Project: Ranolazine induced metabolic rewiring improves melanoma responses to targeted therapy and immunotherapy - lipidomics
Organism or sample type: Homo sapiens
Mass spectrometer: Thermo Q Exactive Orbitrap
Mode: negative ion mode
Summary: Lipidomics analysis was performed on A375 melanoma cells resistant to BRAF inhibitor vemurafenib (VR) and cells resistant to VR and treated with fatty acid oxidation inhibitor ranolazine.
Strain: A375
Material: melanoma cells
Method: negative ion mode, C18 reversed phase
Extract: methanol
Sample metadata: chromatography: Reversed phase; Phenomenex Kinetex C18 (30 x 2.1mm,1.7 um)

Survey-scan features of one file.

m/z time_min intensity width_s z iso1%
146.0812 0.92 9.8e3 19 - -
257.1507 0.92 9.2e3 8 - -
286.1663 0.92 7.5e3 9 - -
213.1241 0.92 7.2e3 5 - -
174.1127 0.92 7.2e3 15 - -
235.9788 0.93 2.3e4 85 - -
182.0815 0.93 1.5e4 50 - -
198.9048 0.93 7.9e3 5 - -
417.3933 0.93 7.4e3 4 - -
209.1542 0.93 6.8e3 4 - -
267.1236 0.94 8.0e3 7 - -
327.1815 0.94 6.9e3 4 - -
305.8774 0.94 5.9e3 2 - -
195.0656 0.94 8.1e3 5 - -
182.9206 0.94 7.8e3 9 - -
166.0613 0.94 7.3e3 2 - -
281.1396 0.94 6.7e3 6 - -
157.0347 0.94 6.6e3 4 - -
175.0869 0.94 5.4e3 2 - -
196.8943 0.95 2.0e4 29 - -
433.1495 0.95 1.6e4 19 - -
358.1375 0.95 1.1e4 11 - -
228.1603 0.95 8.3e3 27 - -
482.9608 0.95 8.3e3 4 - -
165.0184 0.95 7.4e3 10 - -
140.0818 0.95 6.9e3 7 - -
132.8990 0.96 1.9e4 28 - -
257.2123 0.96 6.6e3 4 - -
331.2131 0.96 9.3e3 3 - -
206.8503 0.96 8.7e3 15 - -
192.9108 0.96 6.5e3 6 - -
357.1347 0.97 4.7e4 14 - -
134.8957 0.97 9.2e3 24 - -
337.2362 0.97 6.8e3 7 - -
188.1286 0.97 6.5e3 9 - -
182.8608 0.98 1.4e4 33 - -
212.1289 0.98 9.3e3 24 - -
305.0234 0.98 8.0e3 3 - -
161.0711 0.98 7.7e3 10 - -
133.0131 0.98 9.3e3 15 - -
233.1035 0.98 6.5e3 5 - -
254.9590 0.98 6.3e3 5 - -
255.2458 0.99 1.3e4 14 - -
250.1197 0.99 7.1e3 3 - -
375.1660 0.99 6.6e3 4 - -
316.9791 1.00 5.4e3 4 - -
211.1448 1.00 8.4e3 21 - -
165.1024 1.00 7.3e3 10 - -
359.2076 1.01 6.7e3 2 - -
199.0608 1.01 6.7e3 3 - -
180.8551 1.01 6.0e3 5 - -
209.0928 1.01 6.0e3 7 - -
214.1081 1.01 5.9e3 4 - -
174.9461 1.01 5.7e3 2 - -
342.2288 1.02 1.1e4 68 - -
228.1238 1.02 9.7e3 3 - -
192.0773 1.02 5.1e3 2 - -
216.9919 1.02 6.3e3 6 - -
198.0767 1.03 7.1e3 4 - -
177.9674 1.03 5.9e3 6 - -
489.1770 1.04 1.1e4 12 - -
344.2444 1.04 9.0e3 23 - -
177.0549 1.05 6.4e3 8 - -
283.2482 1.05 5.9e3 7 - -
292.0255 1.05 5.9e3 5 - -
305.0233 1.05 5.6e3 4 - -
217.8536 1.06 7.7e3 12 - -
157.0610 1.06 7.1e3 4 - -
192.1024 1.06 5.4e3 4 - -
162.9128 1.06 5.4e3 3 - -
255.2469 1.06 1.3e4 18 - -
299.0445 1.06 8.4e3 12 - -
161.0348 1.06 6.3e3 18 - -
183.0768 1.07 6.5e3 8 - -
234.1247 1.07 6.1e3 4 - -
226.1447 1.07 5.9e3 13 - -
210.1245 1.07 4.9e3 3 - -
386.8843 1.07 4.8e3 5 - -
201.9056 1.08 3.1e4 107 - -
359.2078 1.08 7.3e3 4 - -
257.2123 1.08 5.9e3 2 - -
216.8534 1.08 2.6e4 47 - -
163.0392 1.08 6.7e3 13 - -
268.9423 1.09 7.9e3 6 - -
267.1604 1.09 7.6e3 10 - -
225.1243 1.09 5.8e3 6 - -
482.9613 1.09 5.5e3 4 - -
202.0288 1.10 1.1e4 8 - -
289.1662 1.10 6.7e3 11 - -
341.1607 1.10 6.2e3 6 - -
224.1403 1.10 5.7e3 4 - -
174.9462 1.10 5.6e3 4 - -
146.0813 1.10 5.4e3 7 - -
165.1025 1.11 5.6e3 3 - -
147.9619 1.11 4.7e3 3 - -
375.1662 1.12 6.6e3 6 - -
297.2800 1.12 6.3e3 17 - -
309.1710 1.12 5.1e3 4 - -
248.9733 1.13 7.6e3 18 - -
259.0824 1.13 6.9e3 16 - -
309.2072 1.13 6.6e3 6 - -
216.9918 1.13 5.9e3 3 - -
171.1132 1.13 4.8e3 2 - -
239.0673 1.14 1.4e4 16 - -
299.2230 1.14 5.8e3 10 - -
189.9790 1.14 5.6e3 3 - -
251.0598 1.14 9.0e3 36 - -
343.1400 1.14 6.8e3 6 - -
445.2081 1.14 5.9e3 4 - -
405.2136 1.14 5.6e3 4 - -
259.0225 1.14 5.4e3 2 - -
489.2707 1.15 7.1e3 7 - -
228.1240 1.15 6.8e3 15 - -
164.0205 1.15 5.8e3 6 - -
270.1647 1.15 5.1e3 12 - -
461.1165 1.15 6.0e3 4 - -
188.1286 1.15 5.8e3 3 - -
289.0873 1.16 6.8e3 3 - -
221.1544 1.16 5.7e3 2 - -
487.2551 1.17 7.8e3 15 - -
311.1867 1.17 6.2e3 6 - -
203.0226 1.18 5.9e4 102 - -
357.1557 1.18 7.2e3 9 - -
369.1919 1.18 5.7e3 7 - -
207.1023 1.18 5.6e3 5 - -
189.0300 1.18 5.3e3 3 - -
361.2237 1.18 1.1e4 25 - -
177.9674 1.18 8.3e3 18 - -
140.0343 1.18 6.8e3 15 - -
394.9758 1.18 6.4e3 5 - -
311.1502 1.18 5.7e3 4 - -
179.1071 1.19 6.0e3 3 - -
177.0550 1.19 5.2e3 10 - -
403.2703 1.20 7.2e3 18 - -
143.0340 1.20 5.7e3 6 - -
371.0663 1.20 5.6e3 3 - -
228.9790 1.21 3.0e4 107 - -
236.9770 1.21 2.1e4 72 - -
345.2285 1.21 1.3e4 9 - -
143.0201 1.21 5.9e3 12 - -
180.8551 1.21 5.2e3 4 - -
202.0289 1.22 1.1e4 5 - -
343.1400 1.22 6.2e3 2 - -
287.9945 1.22 7.0e3 6 - -
359.2079 1.22 6.6e3 5 - -
375.1663 1.23 7.3e3 4 - -
223.1450 1.23 7.2e3 2 - -
401.1818 1.23 7.0e3 10 - -
240.9686 1.23 6.7e3 2 - -
195.0657 1.23 6.5e3 2 - -
251.1654 1.23 6.5e3 3 - -
299.1139 1.23 6.2e3 6 - -
200.0925 1.23 5.6e3 2 - -
303.1452 1.24 7.1e3 12 - -
283.0289 1.24 6.6e3 9 - -
261.1348 1.24 6.6e3 8 - -
477.2701 1.24 6.0e3 4 - -
517.2654 1.24 5.8e3 4 - -
181.1227 1.24 5.3e3 5 - -
368.9768 1.25 9.4e4 6 1 10
412.9669 1.25 3.3e4 5 - -
248.0801 1.25 2.1e4 8 - -
218.9988 1.25 9.3e3 30 - -
297.1709 1.25 6.1e3 5 - -
187.0092 1.26 1.1e4 80 - -
221.0817 1.26 9.0e3 49 - -
166.0978 1.26 6.3e3 6 - -
236.9712 1.26 1.2e5 100 - -
373.2234 1.26 8.4e3 10 - -
399.2390 1.26 7.2e3 11 - -
174.9539 1.26 6.3e3 4 - -
224.0274 1.27 8.5e4 8 1 10
270.1647 1.27 5.8e3 12 - -
147.9620 1.27 5.7e3 4 - -
179.1071 1.27 5.6e3 4 - -
156.1021 1.27 5.3e3 6 - -
241.0565 1.28 2.6e4 7 - -
215.0511 1.28 1.0e4 26 - -
209.1544 1.28 9.1e3 30 - -
427.2337 1.28 7.2e3 4 - -
135.0553 1.28 5.4e3 2 - -
240.0584 1.28 3.6e4 6 - -
497.1676 1.28 1.4e4 15 - -
341.1608 1.28 7.6e3 11 - -
277.1447 1.29 8.7e3 22 - -
305.1610 1.29 6.1e3 7 - -
212.1289 1.30 7.7e3 4 - -
222.9519 1.30 6.6e3 3 - -
134.0348 1.30 6.3e3 3 - -
198.8640 1.30 5.9e3 2 - -
210.1132 1.31 6.4e3 4 - -
311.1504 1.32 7.7e3 8 - -
253.1082 1.32 7.5e3 15 - -
180.8551 1.32 5.0e3 5 - -
223.1450 1.32 7.4e3 4 - -
165.0185 1.32 6.8e3 3 - -
289.1661 1.32 5.9e3 3 - -
789.5485 1.32 5.8e3 4 - -
447.1347 1.33 3.1e4 16 - -
411.2389 1.33 1.5e4 5 - -
